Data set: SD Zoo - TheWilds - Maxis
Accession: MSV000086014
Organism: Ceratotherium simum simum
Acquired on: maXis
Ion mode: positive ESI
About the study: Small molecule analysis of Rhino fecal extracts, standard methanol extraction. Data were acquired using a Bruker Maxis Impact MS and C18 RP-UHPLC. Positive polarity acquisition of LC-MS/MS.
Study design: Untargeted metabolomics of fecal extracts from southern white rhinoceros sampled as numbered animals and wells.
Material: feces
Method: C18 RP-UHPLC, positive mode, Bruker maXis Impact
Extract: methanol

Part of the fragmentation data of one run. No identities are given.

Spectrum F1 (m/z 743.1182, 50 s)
m/z	相対強度 [%]
105.071	17.5
122.098	22.6
540.008	4.8
622.030	100.0
623.034	15.8

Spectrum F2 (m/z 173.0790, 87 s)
m/z	相対強度 [%]
84.961	16.8
90.903	21.0
111.083	5.8
119.049	8.7
122.019	7.2
128.050	100.0
129.053	7.7
131.934	5.0
146.060	66.4
156.961	15.4

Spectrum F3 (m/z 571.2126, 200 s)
m/z	相対強度 [%]
164.071	4.2
197.078	7.3
265.141	100.0
266.145	10.4
267.118	6.5
267.157	91.1
268.161	20.6
283.122	4.6
309.131	4.6
325.070	10.5
327.045	7.1
327.141	7.3
327.178	5.5
329.105	4.1
329.155	20.2

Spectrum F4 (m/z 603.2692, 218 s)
m/z	相対強度 [%]
177.055	6.4
227.061	22.8
245.068	36.4
246.073	11.1
249.089	8.9
257.134	5.7
263.081	77.3
264.083	10.8
265.080	5.3
269.134	8.0
281.091	7.5
317.105	6.9
329.156	5.6
343.087	7.5
353.099	7.8
387.080	11.0
402.179	13.0
403.193	5.2
405.089	5.9
415.165	100.0
416.170	15.8
433.172	9.7

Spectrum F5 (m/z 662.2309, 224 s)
m/z	相対強度 [%]
267.102	18.7
295.097	100.0
296.100	19.0
313.107	11.4

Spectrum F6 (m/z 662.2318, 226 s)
m/z	相対強度 [%]
267.102	18.7
268.107	4.2
295.097	100.0
296.100	19.4
313.108	11.9

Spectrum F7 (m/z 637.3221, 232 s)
m/z	相対強度 [%]
287.139	20.3
288.141	5.1
303.134	5.4
305.150	27.8
306.155	5.7
321.143	4.8
343.167	31.6
344.174	100.0
345.177	22.5
468.247	4.3
469.260	19.4
470.258	6.3
512.239	13.5
513.242	5.0
637.322	37.2

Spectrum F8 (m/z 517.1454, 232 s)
m/z	相対強度 [%]
123.043	3.3
137.058	3.9
138.092	4.1
164.035	2.8
169.066	2.5
190.046	3.4
197.077	2.7
228.085	2.5
271.115	2.6
283.110	2.8
333.106	2.6
347.158	3.3
373.155	3.1
384.166	2.6
423.119	3.4
424.112	2.4
443.138	2.6
473.154	14.9
489.118	4.1
501.114	6.6
515.238	3.5
517.147	100.0

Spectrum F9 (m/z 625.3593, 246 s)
m/z	相対強度 [%]
344.174	10.5
468.249	26.8
469.253	8.6
477.989	4.8
540.006	13.0
593.333	19.0
594.336	7.3
622.028	100.0
623.032	23.1

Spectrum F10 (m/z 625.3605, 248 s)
m/z	相対強度 [%]
468.250	6.3
477.990	5.3
540.006	14.0
593.333	5.2
622.029	100.0
623.031	22.8

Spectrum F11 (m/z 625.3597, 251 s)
m/z	相対強度 [%]
344.174	5.7
468.250	17.1
469.254	4.8
477.989	5.6
540.007	13.1
593.332	12.8
594.338	4.8
622.029	100.0
623.034	24.5

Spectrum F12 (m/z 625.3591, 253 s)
m/z	相対強度 [%]
344.174	5.5
468.250	13.9
477.988	4.2
540.005	11.8
558.018	4.4
593.333	9.0
622.028	100.0
623.032	22.5

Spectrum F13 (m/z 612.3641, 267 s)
m/z	相対強度 [%]
137.060	8.5
163.110	7.2
165.056	5.7
180.097	5.5
208.095	5.9
223.093	6.2
237.111	6.4
251.092	6.9
309.171	6.1
311.145	6.5
319.168	6.8
327.141	6.7
343.120	6.0
484.285	11.4
486.248	7.0
486.286	8.4
487.279	87.8
488.286	24.4
609.303	5.9
609.359	9.1
610.373	7.0
612.364	100.0

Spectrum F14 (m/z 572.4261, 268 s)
m/z	相対強度 [%]
128.106	10.6
148.076	6.2
230.226	11.9
239.153	9.3
240.160	6.4
241.170	12.5
243.187	21.3
244.187	6.1
254.181	7.2
255.186	100.0
256.192	17.3
268.156	10.0
272.233	8.1
313.114	7.5
389.246	18.8
494.396	34.6
495.400	11.8
512.405	23.9
513.411	7.7
555.295	30.8
556.294	12.8
572.427	86.1

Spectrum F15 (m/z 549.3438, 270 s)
m/z	相対強度 [%]
299.176	38.5
300.183	100.0
301.187	18.0
424.260	11.8
425.267	18.8
426.270	6.3
549.343	29.9

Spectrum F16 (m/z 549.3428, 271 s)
m/z	相対強度 [%]
299.176	42.4
300.183	100.0
301.186	17.3
424.259	11.0
425.267	19.4
426.270	4.8
549.343	27.4

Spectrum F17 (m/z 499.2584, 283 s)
m/z	相対強度 [%]
123.042	5.3
181.084	4.5
251.095	6.4
267.119	5.2
269.108	42.8
270.109	6.1
275.200	4.9
287.117	60.4
288.120	7.4
305.127	100.0
306.130	16.0
323.138	9.8
386.270	4.7
499.257	15.8

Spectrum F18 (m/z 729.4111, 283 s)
m/z	相対強度 [%]
181.080	4.5
199.077	4.5
253.142	5.3
269.104	6.2
287.117	13.2
291.109	4.1
305.128	42.3
311.147	6.0
357.164	5.2
385.180	6.1
441.209	4.7
461.152	5.7
499.258	100.0
500.261	21.9
503.243	6.6
517.258	5.1

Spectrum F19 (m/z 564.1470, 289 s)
m/z	相対強度 [%]
109.100	5.1
123.046	5.4
147.051	4.5
147.118	4.1
180.105	4.1
197.080	4.8
209.078	4.0
241.102	4.6
263.088	4.0
293.039	7.0
307.159	4.0
311.053	8.9
327.145	4.2
379.135	4.3
487.132	4.5
505.132	38.5
506.126	6.7
507.141	5.6
561.353	5.7
562.158	4.5
562.398	4.4
564.144	100.0

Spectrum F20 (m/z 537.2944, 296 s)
m/z	相対強度 [%]
120.966	13.1
123.080	6.2
149.054	4.2
157.017	5.1
250.173	5.4
293.173	4.3
309.134	5.0
313.158	4.0
315.048	11.0
331.081	88.3
439.318	100.0
440.324	33.7
441.323	6.7
521.303	4.9
535.298	7.9
537.288	19.6

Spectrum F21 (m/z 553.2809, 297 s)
m/z	相対強度 [%]
134.097	3.7
243.188	5.9
255.185	31.0
256.193	4.0
267.149	6.8
313.123	6.0
336.259	3.8
359.236	4.0
372.215	5.0
387.232	39.6
388.239	36.3
389.242	12.5
418.214	4.6
420.228	6.4
432.193	41.5
433.194	11.1
480.331	3.4
523.239	4.3
538.432	3.7
550.410	8.0
551.418	3.6
553.282	100.0

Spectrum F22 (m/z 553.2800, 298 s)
m/z	相対強度 [%]
123.044	7.0
243.182	12.5
249.113	8.6
254.171	6.5
255.185	49.2
267.149	8.6
306.207	8.5
325.163	6.6
336.259	14.7
387.231	35.3
388.235	42.1
389.240	8.6
392.191	7.0
420.228	12.7
432.196	43.6
433.184	14.0
480.335	16.0
481.342	7.0
536.241	10.1
550.409	34.1
551.413	15.8
553.280	100.0

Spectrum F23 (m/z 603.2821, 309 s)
m/z	相対強度 [%]
137.062	4.9
139.074	4.2
165.054	5.2
183.063	6.1
209.082	4.5
221.114	4.1
237.113	5.8
245.168	5.4
271.146	7.0
297.125	4.9
319.155	5.7
333.206	4.8
388.200	5.2
466.203	4.5
474.266	5.1
559.290	4.2
575.294	7.5
583.295	4.9
586.274	4.2
587.236	5.2
601.276	7.3
603.281	100.0

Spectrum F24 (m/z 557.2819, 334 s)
m/z	相対強度 [%]
255.147	5.3
388.202	5.3
389.208	4.4
437.196	5.1
555.260	100.0

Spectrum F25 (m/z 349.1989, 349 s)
m/z	相対強度 [%]
67.056	2.6
109.101	2.4
139.006	3.1
177.087	2.2
189.052	2.3
235.095	2.5
294.149	2.2
349.200	100.0

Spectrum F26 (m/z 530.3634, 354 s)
m/z	相対強度 [%]
113.058	3.5
121.065	17.9
123.042	11.1
123.081	3.1
137.060	3.2
146.096	3.6
169.083	2.7
193.089	2.6
195.100	3.8
209.082	4.8
222.130	3.4
225.074	3.0
240.139	29.7
255.119	3.0
269.134	3.5
348.233	3.6
383.194	3.3
386.247	5.8
410.300	5.2
512.360	4.3
513.347	2.7
530.363	100.0

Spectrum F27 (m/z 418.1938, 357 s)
m/z	相対強度 [%]
133.065	7.8
134.944	7.4
152.952	10.8
170.967	8.1
188.975	12.1
277.185	9.5
281.177	26.7
295.193	24.3
299.191	39.0
313.202	43.1
314.208	10.0
317.201	97.2
318.207	20.6
331.216	14.2
335.213	8.3
359.153	18.6
361.159	6.8
377.167	62.2
378.171	13.5
395.179	100.0
396.184	15.7
413.188	32.7

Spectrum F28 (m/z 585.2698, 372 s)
m/z	相対強度 [%]
123.043	9.6
137.061	8.9
197.076	8.9
253.138	8.1
255.155	7.1
311.139	16.4
397.208	8.8
408.226	17.6
409.233	11.5
434.200	10.3
483.247	7.6
485.219	100.0
486.218	29.9
510.229	12.5
511.235	10.5
513.287	9.1
528.235	63.4
529.238	17.1
565.241	8.1
582.238	10.1
583.255	23.9
585.268	22.8

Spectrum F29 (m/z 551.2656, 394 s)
m/z	相対強度 [%]
95.089	3.0
123.041	3.2
146.058	2.3
211.095	3.4
235.127	3.0
255.120	2.4
321.182	2.2
479.225	2.3
492.239	3.9
509.260	2.3
520.252	2.2
521.252	4.6
524.254	3.3
548.297	5.9
548.794	3.6
549.273	2.9
551.265	100.0

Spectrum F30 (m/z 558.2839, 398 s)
m/z	相対強度 [%]
123.044	12.2
181.082	8.1
188.106	8.0
229.131	7.6
237.109	8.3
241.133	62.5
269.129	25.1
271.145	13.1
289.154	10.8
313.153	57.6
314.159	10.5
361.175	7.9
420.193	16.4
434.204	10.5
465.224	9.4
525.274	13.6
526.268	8.5
529.286	17.4
540.241	7.3
555.282	100.0
556.280	36.4
558.276	47.5
